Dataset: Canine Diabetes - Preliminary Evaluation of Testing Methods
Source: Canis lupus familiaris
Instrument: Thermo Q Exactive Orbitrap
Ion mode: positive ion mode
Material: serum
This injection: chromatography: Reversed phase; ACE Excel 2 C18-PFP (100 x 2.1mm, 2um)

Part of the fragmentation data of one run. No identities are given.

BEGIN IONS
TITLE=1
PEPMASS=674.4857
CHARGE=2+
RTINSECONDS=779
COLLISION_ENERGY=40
101.0596 946
101.0965 478
103.0755 874
112.4954 500
133.0862 999
147.1005 701
159.1375 676
196.3291 532
236.2738 492
267.7618 514
336.4998 534
383.3639 521
669.2899 584
1080.1168 637
END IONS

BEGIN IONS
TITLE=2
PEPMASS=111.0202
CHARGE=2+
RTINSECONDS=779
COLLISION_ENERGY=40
52.1986 33
57.9350 41
73.9389 29
75.5673 29
87.0040 697
88.0040 604
88.5038 43
89.0021 114
96.0092 193
97.0096 999
98.0070 136
98.5121 30
99.5122 57
106.0150 59
108.5179 37
113.9633 236
115.9639 287
116.9718 63
131.9741 154
133.9746 177
155.1229 35
180.3102 31
END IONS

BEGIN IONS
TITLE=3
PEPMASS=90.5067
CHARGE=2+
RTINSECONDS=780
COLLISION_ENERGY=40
52.5163 835
58.6185 941
67.8779 999
72.0680 991
153.3391 789
END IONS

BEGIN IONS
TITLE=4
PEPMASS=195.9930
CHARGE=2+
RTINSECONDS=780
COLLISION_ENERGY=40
51.9402 622
67.9348 259
68.9429 599
72.9370 514
83.9297 187
85.9453 243
90.9481 135
102.9478 594
103.9559 424
113.9635 647
118.9432 146
119.9506 175
125.9644 744
126.9718 200
131.9505 185
131.9741 417
132.9588 134
141.9585 175
142.9667 161
143.9747 412
144.9821 208
149.9615 999
153.9586 125
155.9740 997
167.9720 255
172.9770 221
178.9910 444
237.9100 118
END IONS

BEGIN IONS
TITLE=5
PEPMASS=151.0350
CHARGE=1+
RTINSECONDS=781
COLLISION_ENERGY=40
57.9350 25
67.9350 29
78.9984 59
87.0042 42
88.0043 832
91.0543 12
97.0096 999
106.0145 139
111.0201 101
115.9638 230
116.9720 102
133.9744 187
138.9798 46
END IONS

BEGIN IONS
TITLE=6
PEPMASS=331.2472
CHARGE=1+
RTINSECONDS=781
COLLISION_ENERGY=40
56.0336 836
85.0154 929
279.9751 962
311.1611 999
END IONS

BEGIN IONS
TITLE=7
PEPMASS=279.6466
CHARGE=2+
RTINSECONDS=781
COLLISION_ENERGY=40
50.9479 211
54.0500 215
56.9651 337
85.3817 214
86.0966 471
93.7857 227
95.2216 266
104.4393 229
110.9364 225
126.0408 212
136.9309 240
138.5301 548
150.1605 265
157.5370 250
168.2470 247
172.9532 434
191.4673 310
192.9115 440
210.9215 999
289.1429 249
337.2062 407
511.2644 245
END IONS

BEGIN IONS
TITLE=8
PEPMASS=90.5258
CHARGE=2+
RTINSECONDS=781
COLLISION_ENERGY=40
54.2338 869
55.7973 724
60.3702 745
65.7508 721
67.4545 691
69.5743 788
84.1010 948
86.4590 861
134.5019 999
END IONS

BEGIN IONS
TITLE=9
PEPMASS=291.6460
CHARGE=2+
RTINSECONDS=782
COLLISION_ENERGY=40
57.1473 411
71.0858 563
86.0963 999
89.0596 497
94.3029 409
104.1066 521
120.9107 409
124.9997 861
129.5240 419
138.5294 931
146.7088 400
148.7184 438
184.0735 563
240.0968 566
343.1953 740
479.1851 496
END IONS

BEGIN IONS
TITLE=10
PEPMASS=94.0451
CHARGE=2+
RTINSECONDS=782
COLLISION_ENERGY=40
50.5160 20
54.0341 48
58.9980 16
59.5213 146
60.0218 16
60.5204 16
62.0240 24
64.7404 12
68.0498 16
68.5267 91
71.0291 999
71.5298 87
71.6016 14
72.0279 67
80.0344 561
80.5351 29
82.5369 107
83.0376 13
89.0396 15
91.5425 20
92.0837 23
96.0443 13
100.0243 45
100.8908 12
102.4398 14
118.0348 25
158.9495 12
159.2425 14
END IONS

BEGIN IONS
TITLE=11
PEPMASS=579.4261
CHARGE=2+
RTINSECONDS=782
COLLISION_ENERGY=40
87.0480 96
87.0803 178
89.0596 999
101.0596 178
101.0958 106
103.0755 411
115.1125 113
115.2794 101
147.1013 205
159.1384 479
181.0395 104
835.5746 114
894.9669 106
931.2042 104
1059.3142 110
1078.0745 110
END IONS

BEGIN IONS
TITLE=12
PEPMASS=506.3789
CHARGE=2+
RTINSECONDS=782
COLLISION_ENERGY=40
73.0284 196
87.0441 313
89.0596 999
103.0752 330
133.0855 154
137.2044 136
147.1011 195
151.9370 153
159.1384 268
173.1531 219
195.3828 165
215.7969 142
268.6402 158
384.6810 170
605.1668 170
END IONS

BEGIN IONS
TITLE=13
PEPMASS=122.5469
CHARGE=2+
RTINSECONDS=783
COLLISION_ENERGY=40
56.9650 726
58.5047 81
67.5100 320
70.0126 63
74.9755 13
76.5150 363
79.0179 723
79.5197 35
85.5205 50
88.0231 999
88.5248 40
90.5258 88
97.0285 97
99.5310 105
END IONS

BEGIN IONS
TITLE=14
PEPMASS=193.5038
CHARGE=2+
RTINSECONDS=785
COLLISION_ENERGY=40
51.1511 87
51.9493 89
54.9421 102
55.6578 93
58.0655 170
64.1189 103
76.4912 85
77.8484 89
84.9372 100
102.9477 753
114.9483 117
125.9636 773
130.6708 103
132.9587 145
135.0437 647
143.9747 609
155.9742 999
178.9902 374
344.7657 106
END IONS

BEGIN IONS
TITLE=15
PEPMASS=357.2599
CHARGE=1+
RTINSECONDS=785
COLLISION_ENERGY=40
50.1521 48
99.2231 38
127.5016 40
184.0714 55
215.6136 39
357.2606 999
END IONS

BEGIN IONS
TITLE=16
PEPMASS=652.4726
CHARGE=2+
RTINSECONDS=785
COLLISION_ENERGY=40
90.3425 431
101.0599 473
101.0905 492
101.7463 449
103.0752 999
133.0856 462
139.5934 498
147.1019 619
149.1012 435
159.1383 815
208.9191 462
219.9574 429
431.7391 477
461.5433 494
675.6356 498
1130.0532 640
END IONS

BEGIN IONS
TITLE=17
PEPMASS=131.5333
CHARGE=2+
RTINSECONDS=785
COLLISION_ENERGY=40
57.9351 23
76.4962 18
78.9988 41
87.0040 73
88.0041 669
88.5063 30
89.0018 165
97.0096 999
97.5115 46
98.0072 263
99.5120 229
100.0143 17
100.5100 58
106.0146 120
107.0124 28
108.5174 105
109.5155 23
111.0200 22
113.9635 17
115.9638 217
116.9718 81
117.9595 50
118.9673 21
133.9744 150
135.9697 32
138.9798 43
140.9750 12
156.9905 12
END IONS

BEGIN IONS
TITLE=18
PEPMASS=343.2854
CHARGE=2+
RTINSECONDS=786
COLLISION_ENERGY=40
54.8703 73
71.6545 76
81.3864 78
82.0651 114
86.0964 490
87.1377 74
103.9557 90
118.8467 73
124.9997 370
184.0735 999
235.9198 76
262.8654 87
264.2693 455
333.9640 80
407.8251 96
599.6990 87
678.0726 85
END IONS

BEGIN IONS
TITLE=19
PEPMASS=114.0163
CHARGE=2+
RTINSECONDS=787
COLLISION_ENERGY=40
53.9891 16
59.5214 101
68.0499 18
68.5263 102
71.0291 999
71.5295 68
74.0600 26
80.0344 559
80.5349 26
81.0364 16
82.5371 155
89.0397 18
90.0005 98
91.0008 148
92.0827 20
99.0057 163
100.0059 106
100.0240 30
100.5066 16
102.5087 23
108.0107 16
110.5142 19
118.8369 17
119.9569 36
121.9567 23
121.9661 102
123.9643 82
137.9673 21
END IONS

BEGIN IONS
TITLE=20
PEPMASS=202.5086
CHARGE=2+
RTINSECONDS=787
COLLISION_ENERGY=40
51.4609 269
61.3707 278
67.0335 247
73.6173 284
77.7372 250
81.6140 241
85.9392 280
91.8146 281
92.0769 999
95.7685 248
110.6533 241
115.4178 315
END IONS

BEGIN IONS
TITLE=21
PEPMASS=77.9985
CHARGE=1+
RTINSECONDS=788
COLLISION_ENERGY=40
51.6931 89
52.0184 127
54.2743 89
60.0446 999
END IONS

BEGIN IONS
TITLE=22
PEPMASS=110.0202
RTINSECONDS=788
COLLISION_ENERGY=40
66.9991 20
71.9407 19
72.9372 33
74.9979 74
77.9986 31
84.0027 37
87.0040 999
88.0042 177
90.9477 26
96.0094 247
97.0096 275
106.0146 36
END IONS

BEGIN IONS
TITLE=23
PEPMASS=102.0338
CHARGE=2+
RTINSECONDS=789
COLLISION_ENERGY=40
56.9651 128
59.0606 150
60.0448 999
61.0399 94
61.0479 43
67.5100 51
76.5150 64
79.0179 50
88.0231 54
END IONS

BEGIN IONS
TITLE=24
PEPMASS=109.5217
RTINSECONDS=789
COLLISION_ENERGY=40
71.9405 37
72.9372 60
74.9978 149
77.9990 47
84.0028 72
86.0067 53
87.0040 999
90.9480 31
95.0118 29
96.0094 269
98.0137 36
END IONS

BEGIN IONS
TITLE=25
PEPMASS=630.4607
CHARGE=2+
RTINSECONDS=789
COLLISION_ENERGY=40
87.0441 175
89.0597 999
101.0599 203
101.0966 193
103.0756 250
104.6506 111
133.0860 281
147.1019 137
159.1374 122
202.2983 113
END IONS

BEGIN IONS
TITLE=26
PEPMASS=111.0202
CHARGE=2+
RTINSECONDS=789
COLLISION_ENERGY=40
62.4841 38
67.4908 39
67.5203 37
87.0039 549
88.0042 698
88.5030 62
89.0018 78
92.0770 64
96.0091 154
97.0096 999
98.0073 180
98.5114 46
106.0146 164
113.9635 77
115.9638 321
116.9716 77
131.9742 144
133.9744 239
214.9021 41
217.5884 42
END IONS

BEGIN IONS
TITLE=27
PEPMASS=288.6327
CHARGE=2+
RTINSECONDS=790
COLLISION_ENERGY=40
55.0545 131
60.0810 129
67.0544 546
81.0698 438
85.6498 68
86.0964 999
95.0853 151
102.0912 111
104.1066 698
116.9839 116
124.0872 343
124.9997 394
131.0006 162
136.9243 72
140.9846 128
142.9999 127
154.9996 120
157.0171 78
162.9719 70
181.0273 133
183.0310 85
184.0733 867
240.0999 356
256.0017 151
256.0279 83
272.9893 90
314.0276 73
339.8817 78
END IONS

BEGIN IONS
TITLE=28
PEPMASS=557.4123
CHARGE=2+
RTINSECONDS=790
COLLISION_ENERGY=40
83.6222 123
87.0436 169
87.0803 171
87.6647 128
89.0595 999
101.0957 177
103.0752 298
133.0855 151
142.3395 142
167.9888 148
202.2387 157
210.4416 160
328.9679 162
609.0559 139
838.7399 164
END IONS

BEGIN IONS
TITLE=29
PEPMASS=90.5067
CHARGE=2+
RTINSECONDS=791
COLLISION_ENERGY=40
50.0581 646
73.3222 807
83.1141 704
120.6098 759
146.4577 999
151.6884 811
179.8370 775
END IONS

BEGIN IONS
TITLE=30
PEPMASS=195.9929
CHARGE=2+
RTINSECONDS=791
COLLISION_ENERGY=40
51.9404 489
67.9350 343
68.9429 569
72.9370 453
83.9297 159
84.9378 188
85.9454 194
96.9376 128
102.9485 679
103.9558 185
113.9632 634
119.9510 390
120.9591 142
121.9663 144
125.9640 775
126.9719 227
131.9509 321
131.9741 485
140.9516 174
142.9659 121
143.9743 640
144.9827 160
149.9610 703
155.9740 999
167.9713 159
172.9770 342
178.9910 541
342.0450 122
END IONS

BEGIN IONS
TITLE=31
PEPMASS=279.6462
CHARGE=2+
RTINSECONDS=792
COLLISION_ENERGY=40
56.9652 348
57.4198 203
67.0543 525
81.0701 999
85.8116 215
86.0963 312
95.0857 308
96.7442 222
104.1071 341
127.5057 218
138.5301 368
142.7332 214
157.5368 258
166.2753 225
184.0735 294
192.9109 503
210.9214 419
END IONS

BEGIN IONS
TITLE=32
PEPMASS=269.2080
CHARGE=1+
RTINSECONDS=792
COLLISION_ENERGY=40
56.9588 132
56.9727 126
57.0026 158
84.9203 167
91.0342 134
118.1524 164
155.8459 140
228.1235 158
269.2074 999
END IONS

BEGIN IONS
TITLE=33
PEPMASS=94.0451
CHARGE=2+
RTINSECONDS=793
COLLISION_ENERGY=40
54.0341 33
59.5214 175
62.0240 23
67.0541 18
68.5266 142
71.0290 999
71.5299 118
72.0280 60
80.0343 602
80.5351 32
81.0329 33
82.5368 139
83.0380 15
88.0028 15
91.5425 18
96.0443 26
100.0242 17
118.0348 35
118.1808 16
118.5327 14
151.2430 15
151.3655 15
153.2923 13
END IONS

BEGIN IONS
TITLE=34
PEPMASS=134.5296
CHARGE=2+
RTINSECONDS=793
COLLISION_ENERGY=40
61.9283 18
71.0291 20
78.4927 30
80.9951 25
90.0006 577
91.0004 314
94.0399 19
98.5077 18
99.0060 999
99.5080 107
100.0055 632
101.5085 270
102.0101 18
102.5082 130
108.0112 179
109.0108 115
110.5141 132
111.5135 69
113.0166 38
119.9569 193
120.9652 124
121.9566 109
121.9660 27
122.9638 30
123.9641 23
137.9677 162
139.9671 71
142.9729 24
END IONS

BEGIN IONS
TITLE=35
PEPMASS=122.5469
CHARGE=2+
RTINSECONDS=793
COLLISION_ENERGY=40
56.9651 779
58.5048 79
67.5100 337
70.0126 73
74.9754 13
76.5151 350
77.0170 12
79.0179 750
79.5197 43
85.5203 43
88.0231 999
88.5250 45
90.5259 93
97.0285 105
99.5310 113
END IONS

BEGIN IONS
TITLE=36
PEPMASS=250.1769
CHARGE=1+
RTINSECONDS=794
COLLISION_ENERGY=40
56.9975 214
95.9192 217
207.9473 246
238.0985 238
250.1775 999
END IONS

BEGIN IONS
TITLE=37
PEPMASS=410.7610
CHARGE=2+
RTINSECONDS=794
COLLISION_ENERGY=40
67.0541 129
71.3466 116
75.6169 113
77.3880 115
82.6988 130
86.0964 999
94.5009 128
124.9998 137
163.0153 180
258.6961 143
321.9615 143
337.3595 142
341.6723 146
343.1959 975
474.8670 129
478.3268 707
660.7292 145
688.9980 187
773.2689 149
END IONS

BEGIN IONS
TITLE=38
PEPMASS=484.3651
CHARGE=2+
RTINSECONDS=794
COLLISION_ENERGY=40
71.6874 189
89.0596 999
95.8852 179
103.0751 237
109.3696 211
133.6756 228
192.5628 187
195.9156 235
201.9064 207
203.4772 214
390.3604 246
END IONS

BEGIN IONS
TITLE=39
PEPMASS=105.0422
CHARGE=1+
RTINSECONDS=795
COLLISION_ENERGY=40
58.0653 157
60.0810 285
60.9578 130
64.0159 999
105.0451 847
END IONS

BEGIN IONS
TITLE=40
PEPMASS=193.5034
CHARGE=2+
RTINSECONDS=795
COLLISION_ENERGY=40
67.9353 120
77.9784 82
84.9378 182
102.9484 999
120.9585 154
125.9640 847
135.0436 638
143.9747 578
146.4062 99
152.1518 102
155.9746 990
178.9900 192
201.7617 115
210.9375 115
216.0695 124
250.9268 101
384.9030 99
END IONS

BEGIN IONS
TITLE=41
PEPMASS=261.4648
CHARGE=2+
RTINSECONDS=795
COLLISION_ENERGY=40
60.0380 197
85.8461 182
145.8716 221
155.9743 999
211.7181 209
279.6286 223
488.5214 243
END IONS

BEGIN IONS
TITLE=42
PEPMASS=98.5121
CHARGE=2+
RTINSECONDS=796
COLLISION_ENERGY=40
51.8251 119
52.7424 132
55.2311 133
55.4843 107
56.0497 178
57.0451 999
72.0445 123
116.7847 113
END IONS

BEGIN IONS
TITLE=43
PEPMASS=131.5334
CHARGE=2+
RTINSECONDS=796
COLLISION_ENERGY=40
57.9351 24
67.4910 13
76.4962 26
78.9986 32
87.0040 63
88.0041 599
88.5064 21
89.0018 150
96.0094 15
97.0096 999
97.5114 47
98.0072 265
99.5121 210
100.0142 18
100.5100 61
106.0146 147
107.0123 33
108.5174 128
109.5154 31
111.0200 20
113.9633 13
115.9638 204
116.9719 82
117.9594 53
118.9674 22
133.9744 160
135.9697 35
138.9798 36
END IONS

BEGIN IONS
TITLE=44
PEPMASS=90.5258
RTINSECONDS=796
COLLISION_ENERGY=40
51.8001 831
62.9704 796
64.8960 878
81.0542 999
86.5653 934
END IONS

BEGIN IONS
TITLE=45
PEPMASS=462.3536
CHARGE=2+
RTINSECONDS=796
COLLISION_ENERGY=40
66.0170 624
66.0405 611
75.7808 651
89.0596 777
96.6990 594
159.1375 863
198.8124 724
228.1826 613
379.8750 711
468.5404 692
540.4612 999
796.7531 745
END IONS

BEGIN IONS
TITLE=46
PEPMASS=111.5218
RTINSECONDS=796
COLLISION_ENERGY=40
76.0075 41
88.0041 648
89.0019 441
90.9345 39
94.0001 44
97.0096 999
98.0071 421
106.0146 97
END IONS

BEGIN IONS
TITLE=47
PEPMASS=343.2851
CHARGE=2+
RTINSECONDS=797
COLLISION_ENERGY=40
59.2103 49
60.0810 78
61.6761 48
72.1059 47
82.0651 195
86.0966 436
96.9569 54
124.9998 289
150.4480 49
184.0733 999
191.0720 53
208.1609 52
208.2663 61
264.2687 365
265.2708 72
318.9097 50
END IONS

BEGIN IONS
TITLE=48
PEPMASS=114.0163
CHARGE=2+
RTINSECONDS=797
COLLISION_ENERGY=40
59.5212 84
62.9291 20
68.0498 16
68.5265 48
71.0291 999
71.5300 64
74.0600 65
80.0344 365
80.5351 20
82.5372 177
83.0377 19
90.0007 144
90.5018 16
91.0008 121
91.5021 15
91.5425 51
94.0385 16
99.0061 217
100.0059 131
119.9572 71
120.9579 15
121.9573 35
121.9661 112
122.9649 20
123.9643 49
137.9680 23
138.9695 18
139.9680 17
END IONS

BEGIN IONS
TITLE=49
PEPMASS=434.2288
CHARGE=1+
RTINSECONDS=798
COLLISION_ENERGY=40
57.0700 34
59.0315 164
59.0494 32
61.0107 188
62.9900 41
67.0546 28
69.0702 40
73.0469 111
75.0261 231
77.0417 999
79.0209 283
86.0964 61
91.0574 459
93.0368 438
95.0162 33
105.0731 46
118.1322 26
139.8284 27
189.1602 32
411.2111 204
END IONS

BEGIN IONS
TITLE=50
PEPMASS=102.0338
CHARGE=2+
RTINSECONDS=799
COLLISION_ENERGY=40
56.9651 119
59.0606 197
60.0447 999
61.0398 127
61.0479 45
67.5100 46
76.5151 80
79.0181 42
85.5204 10
88.0230 52
END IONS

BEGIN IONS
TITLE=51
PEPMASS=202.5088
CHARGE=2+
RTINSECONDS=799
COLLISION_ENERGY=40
56.4420 606
57.5993 647
58.5357 596
115.8727 724
125.9644 999
139.2765 674
143.9747 856
150.0266 741
168.4688 640
214.2681 796
255.7508 729
349.2047 732
END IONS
